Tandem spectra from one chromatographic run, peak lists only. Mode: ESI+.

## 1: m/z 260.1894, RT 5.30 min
strong (>30%): 85.0302 260.1891
medium (5-30%): 60.0824 201.1148
weak (<5%): 99.0823 144.1039

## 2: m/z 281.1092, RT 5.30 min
strong (>30%): 60.0824 180.0235 222.0345 281.1079
medium (5-30%): 152.0283 237.0842
weak (<5%): 85.0302 117.0593 143.0752 178.0446

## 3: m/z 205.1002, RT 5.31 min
strong (>30%): 146.0620 188.0731
medium (5-30%): 118.0670 132.0827 144.0828 159.0938 170.0622
weak (<5%): 142.0670 205.0999

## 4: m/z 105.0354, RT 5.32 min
strong (>30%): 53.0402 95.0509 105.0354
medium (5-30%): 81.0354
weak (<5%): 51.0244 55.0193 77.0403 96.9504

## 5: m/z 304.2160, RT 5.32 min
strong (>30%): 85.0302 304.2158
medium (5-30%): 60.0824 125.0980 130.0670 145.0517
weak (<5%): 55.0558 83.0872 97.1030 103.0407

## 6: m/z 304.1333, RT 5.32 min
strong (>30%): 85.0302
medium (5-30%): 60.0824 130.0670 145.0515
weak (<5%): 55.0558 83.0872 97.1029 103.0408 125.0980 144.1040

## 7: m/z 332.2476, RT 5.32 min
strong (>30%): 85.0302 332.2474
medium (5-30%): 60.0824 255.1624
weak (<5%): 57.0350 69.0717 135.1187 144.1040 153.1295

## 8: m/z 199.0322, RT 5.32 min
strong (>30%): 72.0825 106.9938 125.0044 126.1296 158.0050 171.1515 176.0158
medium (5-30%): 74.0981 97.0094 154.1247

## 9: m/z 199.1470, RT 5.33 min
strong (>30%): 72.0825 106.9938 125.0044 126.1296 158.0050 171.1515 176.0158 199.1469
medium (5-30%): 128.9527 146.9633

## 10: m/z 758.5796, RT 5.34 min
strong (>30%): 86.0982 184.0759 758.5787
medium (5-30%): 60.0824 125.0017
weak (<5%): 71.0746 98.9860 104.1090

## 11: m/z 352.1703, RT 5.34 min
strong (>30%): 120.0826 130.0670 188.0732 352.1700
medium (5-30%): 72.0825 103.0559 146.0619 159.0939 205.1001
weak (<5%): 334.0961

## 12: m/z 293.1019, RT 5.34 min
strong (>30%): 132.0674 160.0626 293.1016
medium (5-30%): 56.0511 74.0618 86.0617 88.0411 102.0568 114.0567
weak (<5%): 60.0460

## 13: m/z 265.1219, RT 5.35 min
strong (>30%): 84.0461 130.0518
medium (5-30%): 83.0621 91.0560 129.0677 136.0776 147.0783 248.0952 265.1222
weak (<5%): 101.0729

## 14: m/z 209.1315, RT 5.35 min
strong (>30%): 153.1407 181.1360 209.1313
medium (5-30%): 68.0512 69.0716 111.0936 114.0569 124.1139 125.0728 126.1297

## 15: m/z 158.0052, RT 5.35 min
strong (>30%): 97.0094 125.0044
medium (5-30%): 78.9987 106.9938 112.1139 113.0979 141.0928 148.0204
weak (<5%): 112.0776 130.0098

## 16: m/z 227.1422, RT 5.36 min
strong (>30%): 86.0982 227.1420
medium (5-30%): 72.0461 86.0618 100.1139 114.0567 114.0931 181.1361
weak (<5%): 96.0825 154.1243

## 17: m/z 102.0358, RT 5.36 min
strong (>30%): 85.0302
medium (5-30%): 56.0511 56.9664 57.0351 60.0460 74.0617 79.0196 84.0461 87.0696 88.0249

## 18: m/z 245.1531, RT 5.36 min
strong (>30%): 84.0461 129.0677 130.0517 147.0784
medium (5-30%): 71.0872 83.0621 99.0823 101.0728 116.1088 245.1549

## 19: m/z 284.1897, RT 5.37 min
strong (>30%): 85.0302 284.1893
medium (5-30%): 60.0824 95.0873 225.1151
weak (<5%): 81.0715 123.0823 144.1037

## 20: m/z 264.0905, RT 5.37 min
strong (>30%): 70.0668 116.0725 149.0254 246.0793
medium (5-30%): 160.0414 218.0838 264.0902
weak (<5%): 121.0304 133.0302

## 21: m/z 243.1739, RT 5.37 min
strong (>30%): 141.1042 225.1628
medium (5-30%): 84.0826 85.0414 86.0982 113.0364 113.1092 169.0995 197.1676
weak (<5%): 243.1743

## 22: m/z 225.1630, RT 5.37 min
strong (>30%): 85.0414 113.0364 113.1092 141.1041 169.0995 225.1629
medium (5-30%): 84.0825 85.0302 86.0982 197.1674

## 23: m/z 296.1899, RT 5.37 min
strong (>30%): 278.1787 296.1894
medium (5-30%): 110.0983 154.0884 234.1882 250.1834
weak (<5%): 123.1065 135.1059 136.1139 149.1225

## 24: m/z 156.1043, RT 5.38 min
strong (>30%): 67.0559 139.0772
medium (5-30%): 93.0717 95.0873 111.0823 156.1040
weak (<5%): 55.0558 72.9389 86.0982 112.0776

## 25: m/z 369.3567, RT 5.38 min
strong (>30%): 369.3560
medium (5-30%): 67.0558 81.0716 84.0825 95.0873 109.1030 130.0669 135.1186 147.1187 161.1346

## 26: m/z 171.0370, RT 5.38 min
strong (>30%): 72.0461 89.0727 97.0094 120.0254 130.0098 148.0204
medium (5-30%): 55.0558 78.9987 83.0872 148.9790

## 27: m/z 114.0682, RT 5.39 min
strong (>30%): 114.0680
medium (5-30%): 68.0511 69.0715 70.0668 72.9388 73.0484 86.0730 91.0591
weak (<5%): 90.9494 96.0825

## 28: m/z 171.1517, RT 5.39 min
strong (>30%): 72.0461 89.0727 97.0094 120.0253 130.0097 148.0204 171.1514
medium (5-30%): 78.9986 83.0872 148.9790

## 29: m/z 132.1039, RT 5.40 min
strong (>30%): 86.0982
medium (5-30%): 104.0513
weak (<5%): 69.0715 132.1039

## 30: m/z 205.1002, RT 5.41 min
strong (>30%): 146.0620 188.0731
medium (5-30%): 118.0669 132.0828 144.0827 159.0939 162.0835
weak (<5%): 143.0752 170.0623 205.0999

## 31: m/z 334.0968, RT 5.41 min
strong (>30%): 130.0670
medium (5-30%): 85.0302 170.0624 176.0728 224.0258 253.1463 271.1573 287.9886 289.1685 334.0966

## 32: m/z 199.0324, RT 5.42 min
strong (>30%): 106.9938 125.0044 158.0050 176.0158
medium (5-30%): 74.0981 78.9988 97.0094 100.0775 128.9527 148.0207

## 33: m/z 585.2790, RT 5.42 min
strong (>30%): 585.2781
medium (5-30%): 225.1052 227.1210 267.1164 285.1271 287.1425 299.1430
weak (<5%): 211.0888 239.1212 282.1163

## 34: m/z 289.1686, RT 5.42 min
strong (>30%): 129.0565 193.1249 217.1252 235.1360 253.1467
medium (5-30%): 121.0666 133.1029 157.1031 175.1140 271.1579

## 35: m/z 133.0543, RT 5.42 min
strong (>30%): 133.0542
medium (5-30%): 104.0513 106.0669
weak (<5%): 68.0629 78.0481 86.0982 87.1015 105.0354 105.0593 105.0717

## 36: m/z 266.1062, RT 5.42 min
strong (>30%): 84.0462 91.0560 130.0518 148.0624
medium (5-30%): 102.0568 131.0555 248.0925 266.1025
weak (<5%): 220.0995 251.0774

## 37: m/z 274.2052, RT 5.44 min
strong (>30%): 85.0302 274.2046
medium (5-30%): 60.0824 85.1029 215.1306
weak (<5%): 55.9360 232.9806 250.9915

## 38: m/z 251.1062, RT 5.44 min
strong (>30%): 59.0508 146.0620 174.0573
medium (5-30%): 88.0410 94.0669 117.0927 120.0462 130.0516 158.0469 192.0679

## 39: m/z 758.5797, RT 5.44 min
strong (>30%): 86.0982 184.0759 758.5784
medium (5-30%): 60.0824 125.0017
weak (<5%): 71.0746 98.9858 104.1090

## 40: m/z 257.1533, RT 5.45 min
strong (>30%): 84.0462 130.0517 147.0783 257.1533
medium (5-30%): 55.0558 83.0873 101.0727 111.0823 129.0678 240.1265

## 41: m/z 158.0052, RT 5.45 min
strong (>30%): 97.0094 125.0044
medium (5-30%): 78.9987 106.9938 148.0205
weak (<5%): 86.0982 112.0777 112.1139 120.0253 130.0098

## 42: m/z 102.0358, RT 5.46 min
strong (>30%): 85.0302
medium (5-30%): 56.0511 56.9664 57.0351 60.0460 74.0617 79.0196 84.0462 87.0696 88.0249

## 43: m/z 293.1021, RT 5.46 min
strong (>30%): 132.0674 160.0626 293.1016
medium (5-30%): 56.0511 60.0460 74.0618 86.0618 88.0411 102.0567 114.0568

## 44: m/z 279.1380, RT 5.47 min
strong (>30%): 84.0462 144.0676
medium (5-30%): 83.0621 91.0560 136.0776 143.0835 279.1375
weak (<5%): 116.0724 247.1108 262.1109

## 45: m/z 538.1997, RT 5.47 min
strong (>30%): 161.0619 221.0838
medium (5-30%): 143.0512 153.0567 175.0777 179.0726 195.0677 264.2720 538.1988
weak (<5%): 125.0617

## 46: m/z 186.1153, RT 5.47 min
strong (>30%): 140.1089 186.1151
medium (5-30%): 80.0513 84.0462 84.0826 86.0982 98.0618 112.1139 122.0983
weak (<5%): 127.0968

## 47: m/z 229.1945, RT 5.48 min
strong (>30%): 86.0982 128.1089 145.1355 229.1941
medium (5-30%): 57.0715 72.0461 85.0664 170.1561 187.1829
weak (<5%): 69.0715

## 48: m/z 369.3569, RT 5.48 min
strong (>30%): 369.3564
medium (5-30%): 81.0716 83.0873 93.0716 95.0874 105.0718 109.1030 135.1187 147.1188 161.1348

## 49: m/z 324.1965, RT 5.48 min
strong (>30%): 144.0675 279.1376
medium (5-30%): 83.0624 84.0462 91.0560 136.0774 143.0835 247.1107 262.1109
weak (<5%): 116.0723

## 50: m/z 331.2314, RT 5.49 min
strong (>30%): 331.2312
medium (5-30%): 81.0716 93.0716 95.0874 161.0983 175.1142 253.1982 271.2092 295.2098 313.2208

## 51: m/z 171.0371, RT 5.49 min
strong (>30%): 72.0461 89.0728 97.0094 120.0255 130.0098 148.0205
medium (5-30%): 55.0558 78.9987 83.0873 148.9789

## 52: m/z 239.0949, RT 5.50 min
strong (>30%): 179.0728 193.0887 239.0946
medium (5-30%): 55.0194 147.0825 165.0569 175.0777 221.0838
weak (<5%): 105.0717 133.0667

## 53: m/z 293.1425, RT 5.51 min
strong (>30%): 132.0674 160.0627 197.0836
medium (5-30%): 86.0618 114.0568 151.0773 154.0646 169.0883 261.1157 293.1420

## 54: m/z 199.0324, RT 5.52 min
strong (>30%): 106.9937 125.0044 158.0050 176.0157
medium (5-30%): 74.0981 78.9987 97.0094 100.0775 148.0205
weak (<5%): 146.9633

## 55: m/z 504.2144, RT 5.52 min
strong (>30%): 197.0835 293.1421
medium (5-30%): 151.0774 153.0567 154.0646 169.0881 261.1159 311.1526 504.2147
weak (<5%): 182.0597

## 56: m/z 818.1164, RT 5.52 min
strong (>30%): 70.0668 84.0826 86.0983 110.0731 120.0827
medium (5-30%): 84.0462 103.0561 129.1042 136.0778 159.0937

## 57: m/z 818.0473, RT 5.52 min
strong (>30%): 70.0668 84.0826 86.0982 110.0732 120.0827
medium (5-30%): 84.0462 103.0561 129.1042 136.0777 159.0940

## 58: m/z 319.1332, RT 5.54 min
strong (>30%): 255.1160 256.1001 301.1222 302.1063
medium (5-30%): 170.0236 227.1207 228.1051 240.0915 241.1004 283.1113

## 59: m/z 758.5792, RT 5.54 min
strong (>30%): 86.0982 184.0759 758.5785
medium (5-30%): 60.0824 125.0017
weak (<5%): 71.0747 98.9860 104.1089

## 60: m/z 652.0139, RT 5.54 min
strong (>30%): 72.0825 652.0135
medium (5-30%): 58.0668 589.9772
weak (<5%): 131.0512 173.0621 358.8464 634.0023

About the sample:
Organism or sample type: Homo sapiens
Study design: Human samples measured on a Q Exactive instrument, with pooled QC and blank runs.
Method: Q Exactive
Study: data grenoble-08-06-2020-blabla
Tags: chu
